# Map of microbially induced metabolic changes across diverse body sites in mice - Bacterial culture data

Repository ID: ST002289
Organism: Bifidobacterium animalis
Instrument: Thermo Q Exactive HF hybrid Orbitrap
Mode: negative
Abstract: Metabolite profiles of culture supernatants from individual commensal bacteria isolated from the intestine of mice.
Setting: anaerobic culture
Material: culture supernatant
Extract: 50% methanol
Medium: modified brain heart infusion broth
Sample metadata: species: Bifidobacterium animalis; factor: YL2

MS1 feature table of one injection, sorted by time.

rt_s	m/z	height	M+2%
250	214.934	1.8e4	-
250	277.972	1.8e4	-
250	181.881	1.6e4	-
250	372.095	1.3e4	-
250	275.077	1.2e4	-
250	353.199	1.1e4	-
250	377.155	1.1e4	-
250	101.941	1.1e4	-
250	135.894	6.8e4	-
250	213.087	4.3e4	-
250	293.178	3.5e4	-
250	132.900	3.0e4	-
250	197.092	2.8e4	-
250	172.985	2.3e4	-
250	345.118	1.5e4	-
250	92.928	1.3e4	-
250	161.002	1.1e4	-
251	144.038	3.7e4	-
251	332.004	2.2e4	-
251	230.066	1.6e4	-
251	362.902	1.3e4	-
251	58.975	1.3e4	-
251	282.082	1.2e4	-
251	129.936	1.1e4	-
251	123.911	1.1e4	-
251	125.024	4.6e4	-
251	114.934	3.7e4	-
251	230.085	2.1e4	-
251	386.111	1.4e4	-
251	127.076	1.4e4	-
251	329.107	1.2e4	-
251	98.949	1.2e4	-
251	156.951	1.1e4	-
251	311.133	1.1e4	-
252	191.049	1.0e5	-
252	265.146	8.3e4	-
252	238.038	6.3e4	-
252	232.931	6.2e4	-
252	334.998	4.8e4	-
252	314.113	4.6e4	-
252	371.111	4.6e4	-
252	273.977	4.5e4	-
252	328.186	4.0e4	-
252	355.205	3.6e4	-
252	95.013	3.4e4	-
252	424.029	2.8e4	-
252	323.005	2.2e4	-
252	201.926	2.1e4	-
252	186.903	2.0e4	-
252	279.980	1.9e4	-
252	207.038	1.8e4	-
252	411.223	1.6e4	-
252	445.209	1.5e4	-
252	243.014	1.3e4	-
252	438.163	1.2e4	-
252	230.012	1.2e4	-
252	189.040	1.1e4	-
253	158.900	8.3e4	-
253	148.043	7.8e4	-
253	263.016	7.0e4	-
253	253.043	6.1e4	-
253	89.040	4.9e4	-
253	151.060	4.7e4	-
253	412.171	4.5e4	-
253	319.982	4.2e4	-
253	290.862	4.2e4	-
253	390.178	4.2e4	32
253	266.826	4.0e4	-
253	206.048	3.9e4	-
253	141.066	3.5e4	-
253	227.065	3.2e4	-
253	326.926	2.8e4	-
253	284.980	2.8e4	-
253	197.066	2.8e4	-
253	265.013	2.3e4	-
253	121.913	2.2e4	-
253	102.027	2.2e4	-
253	508.249	1.8e4	-
253	292.054	1.5e4	-
253	424.162	1.3e4	-
253	180.972	1.3e4	-
253	494.176	1.3e4	-
253	319.998	1.1e4	-
253	155.906	3.9e4	-
253	85.999	3.6e4	-
253	201.051	3.0e4	-
253	239.996	2.1e4	-
253	136.892	1.8e4	-
253	388.123	1.7e4	-
253	285.037	1.5e4	-
253	236.894	1.5e4	-
253	307.970	1.4e4	-
253	169.988	1.4e4	-
253	186.953	1.3e4	-
253	379.134	1.2e4	-
254	85.029	8.5e4	-
254	199.880	7.8e4	-
254	293.048	5.8e4	-
254	208.060	3.3e4	-
254	206.854	3.0e4	-
254	291.097	2.7e4	-
254	349.932	2.5e4	-
254	238.020	2.0e4	-
254	207.050	1.4e4	-
254	392.981	1.4e4	-
254	97.968	1.2e4	-
254	268.821	1.2e4	-
254	179.877	1.1e4	-
254	201.876	1.1e4	-
255	181.059	9.1e4	-
255	376.163	8.2e4	31
255	182.873	7.5e4	-
255	388.186	7.4e4	-
255	243.819	7.3e4	-
255	266.826	6.9e4	-
255	313.868	5.5e4	-
255	274.857	4.4e4	-
255	301.103	4.1e4	-
255	144.959	3.9e4	-
255	203.905	3.7e4	-
255	287.087	3.6e4	-
255	229.860	3.2e4	-
255	251.851	2.7e4	-
255	179.879	2.6e4	-
255	259.900	2.5e4	-
255	343.081	2.4e4	-
255	520.249	1.9e4	-
255	172.946	1.9e4	-
255	393.186	1.9e4	-
255	468.098	1.8e4	-
255	399.169	1.6e4	-
255	385.908	1.6e4	-
255	424.147	1.6e4	-
255	324.839	1.6e4	-
255	171.885	1.6e4	-
255	97.029	1.5e4	-
255	227.959	1.5e4	-
255	262.833	1.5e4	-
255	285.839	1.3e4	-
255	412.029	1.3e4	-
255	440.111	1.2e4	-
255	194.988	1.2e4	-
255	311.108	3.5e4	-
255	425.202	2.1e4	-
255	225.913	2.0e4	-
255	183.847	1.6e4	-
255	301.833	1.6e4	-
255	292.859	1.4e4	-
255	351.092	1.2e4	-
256	88.040	6.7e4	-
256	89.008	4.6e4	-
256	131.046	4.2e4	-
256	213.123	2.6e4	-
256	181.881	1.8e4	-
256	113.988	1.4e4	-
257	128.959	7.6e4	-
257	308.097	3.2e4	-
257	199.977	2.2e4	-
257	224.998	1.9e4	-
257	260.112	1.6e4	-
257	267.943	1.2e4	-
257	107.034	1.1e4	-
257	408.173	1.1e4	-
257	117.928	7.6e4	-
257	309.118	6.6e4	-
257	305.916	4.2e4	-
257	158.014	1.3e4	-
257	126.952	1.3e4	-
257	95.050	1.2e4	-
258	303.919	6.4e4	-
258	168.989	4.0e4	-
258	102.956	3.7e4	-
258	212.978	2.9e4	-
258	183.029	1.8e4	-
258	139.039	1.8e4	-
258	343.890	1.7e4	-
258	104.953	1.3e4	-
258	255.134	1.1e4	-
258	118.924	4.7e4	-
258	461.107	3.7e4	-
258	202.071	3.0e4	-
258	169.833	2.2e4	-
258	167.836	2.0e4	-
258	227.959	1.5e4	-
258	350.107	1.1e4	-
259	341.893	4.4e4	-
259	89.008	4.3e4	-
259	214.071	3.1e4	-
259	79.957	1.4e4	-
259	180.972	1.2e4	-
260	339.896	5.2e4	-
260	245.971	1.7e4	-
260	136.861	1.4e4	-
260	197.042	1.2e4	-
260	134.864	8.4e4	-
260	157.871	7.2e4	-
260	134.865	5.8e4	-
260	136.862	3.4e4	-
260	139.003	2.2e4	-
260	151.996	2.1e4	-
260	175.957	1.4e4	-
260	245.077	1.2e4	-
261	170.045	4.5e4	-
261	198.087	4.5e4	-
261	121.029	4.1e4	-
261	159.869	2.5e4	-
261	287.040	1.8e4	-
261	154.014	1.2e4	-
262	259.129	3.2e4	-
262	237.039	3.0e4	-
262	297.078	1.7e4	-
262	373.032	1.3e4	-
262	370.009	1.2e4	-
262	297.069	8.2e4	-
262	314.098	7.2e4	-
262	425.239	6.9e4	-
262	185.949	4.4e4	-
262	336.080	3.4e4	-
262	459.171	3.3e4	-
262	341.095	2.2e4	-
262	265.058	1.7e4	-
262	179.100	1.6e4	-
262	514.187	1.4e4	-
262	230.079	1.1e4	-
263	146.045	7.8e4	-
263	300.097	7.2e4	-
263	298.128	5.1e4	-
263	372.158	4.4e4	-
263	329.006	3.0e4	-
263	390.868	2.6e4	-
263	200.055	2.3e4	-
263	251.064	1.4e4	-
263	481.153	1.3e4	-
263	278.075	1.3e4	-
263	378.186	1.2e4	-
263	313.043	1.1e4	-
264	160.061	1.0e5	-
264	262.038	6.4e4	-
264	366.107	3.2e4	-
264	238.128	2.1e4	-
265	372.095	8.0e4	-
265	243.061	6.6e4	-
265	219.043	3.4e4	-
265	276.076	2.9e4	-
265	374.170	2.8e4	-
265	161.997	1.8e4	-
265	226.082	1.7e4	-
266	114.055	1.1e5	-
266	260.020	3.5e4	-
266	218.991	1.5e4	-
266	328.070	1.1e4	-
266	299.030	1.1e4	-
266	171.007	5.6e4	-
266	291.957	3.5e4	-
266	89.040	3.4e4	-
266	162.982	2.6e4	-
266	271.005	2.1e4	-
266	519.211	1.8e4	-
266	280.960	1.8e4	-
266	157.012	1.7e4	-
266	346.976	1.6e4	-
266	192.989	1.5e4	-
266	171.029	1.4e4	-
266	173.004	1.4e4	-
266	293.050	1.3e4	-
266	339.903	1.3e4	-
266	320.891	1.3e4	-
266	193.032	1.2e4	-
266	352.873	1.1e4	-
267	362.147	9.2e4	32
267	220.046	5.8e4	-
267	181.036	5.3e4	-
267	234.955	5.2e4	-
267	158.045	4.1e4	-
267	247.044	3.2e4	-
267	190.071	2.4e4	-
267	212.978	2.4e4	-
267	249.060	2.3e4	-
267	454.082	1.5e4	-
267	354.870	1.4e4	-
267	274.955	1.1e4	-
268	411.187	5.5e4	-
268	185.949	4.4e4	-
268	389.166	4.3e4	-
268	89.009	2.8e4	-
268	283.128	2.1e4	-
268	434.158	2.0e4	-
268	426.095	1.6e4	-
268	249.054	1.6e4	-
268	394.158	1.3e4	-
268	201.957	9.3e4	-
268	421.181	8.1e4	-
268	483.244	3.6e4	-
268	377.156	3.1e4	-
268	341.043	2.9e4	-
268	568.296	2.9e4	-
268	295.065	1.9e4	-
268	471.207	1.1e4	-
269	277.095	3.6e4	-
269	312.074	1.7e4	-
269	245.946	1.4e4	-
269	284.957	1.3e4	-
269	324.092	1.1e4	-
270	144.030	9.7e4	-
270	157.871	4.8e4	-
270	322.103	3.7e4	-
270	199.108	3.2e4	-
270	339.091	2.9e4	-
270	361.114	1.9e4	-
270	115.040	1.4e4	-
270	227.016	1.1e4	-
270	185.949	4.3e4	-
270	366.129	1.1e4	-
271	188.932	1.7e4	-
271	331.092	1.2e4	-
272	102.948	4.9e4	-
272	250.071	1.3e4	-
273	84.990	7.6e4	-
273	115.020	3.1e4	-
273	222.810	2.5e4	-
273	443.190	1.7e4	-
273	141.959	1.3e4	-
273	243.819	1.3e4	-
273	136.909	1.1e4	-
273	218.816	9.7e4	-
273	220.813	9.3e4	-
273	185.949	5.1e4	-
273	369.114	3.5e4	-
273	246.846	2.9e4	-
273	244.849	2.9e4	-
273	362.874	2.1e4	-
273	180.899	1.5e4	-
273	398.090	1.4e4	-
273	416.166	1.2e4	-
273	298.139	1.1e4	-
273	326.186	1.1e4	-
273	430.028	1.1e4	-
274	339.198	4.0e4	-
274	157.036	3.8e4	-
274	143.045	1.8e4	-
274	284.098	1.6e4	-
274	376.113	1.4e4	-
275	173.056	9.4e4	-
275	113.035	5.0e4	-
275	202.035	7.2e4	-
275	325.183	7.0e4	-
275	145.931	2.1e4	-
275	202.996	1.2e4	-
276	341.043	6.4e4	12
276	201.801	6.2e4	-
276	348.116	5.6e4	-
276	401.959	4.9e4	89
276	197.129	4.1e4	-
276	242.115	3.7e4	-
276	353.131	3.4e4	-
276	387.048	3.3e4	-
276	235.925	2.9e4	-
276	299.076	2.9e4	-
276	505.226	2.9e4	-
276	331.149	2.8e4	-
276	261.087	2.5e4	-
276	526.224	2.4e4	-
276	325.079	2.4e4	-
276	369.030	2.3e4	-
276	396.061	2.1e4	-
276	263.100	2.0e4	-
276	300.101	1.5e4	-
276	405.953	1.4e4	-
276	144.943	1.4e4	-
276	329.086	1.2e4	-
276	336.040	1.2e4	-
277	328.186	9.0e4	-
277	326.095	5.4e4	-
277	257.818	3.1e4	-
277	157.967	1.7e4	-
277	259.815	1.3e4	-
277	255.821	2.9e4	-
277	101.980	2.1e4	-
277	174.001	2.0e4	-
278	311.167	5.3e4	-
278	146.965	4.6e4	-
278	193.815	3.0e4	-
278	129.975	2.4e4	-
278	136.862	2.0e4	-
278	332.099	1.9e4	-
278	207.918	1.9e4	-
279	128.008	7.3e4	-
279	208.855	2.8e4	-
279	262.038	2.7e4	-
279	285.144	2.5e4	-
279	322.071	1.2e4	-
279	388.186	4.9e4	-
279	392.142	4.2e4	-
279	387.139	2.8e4	-
279	186.045	2.4e4	-
279	277.139	2.2e4	-
279	229.959	2.2e4	-
279	182.093	2.0e4	-
279	297.151	2.0e4	-
279	215.103	1.5e4	-
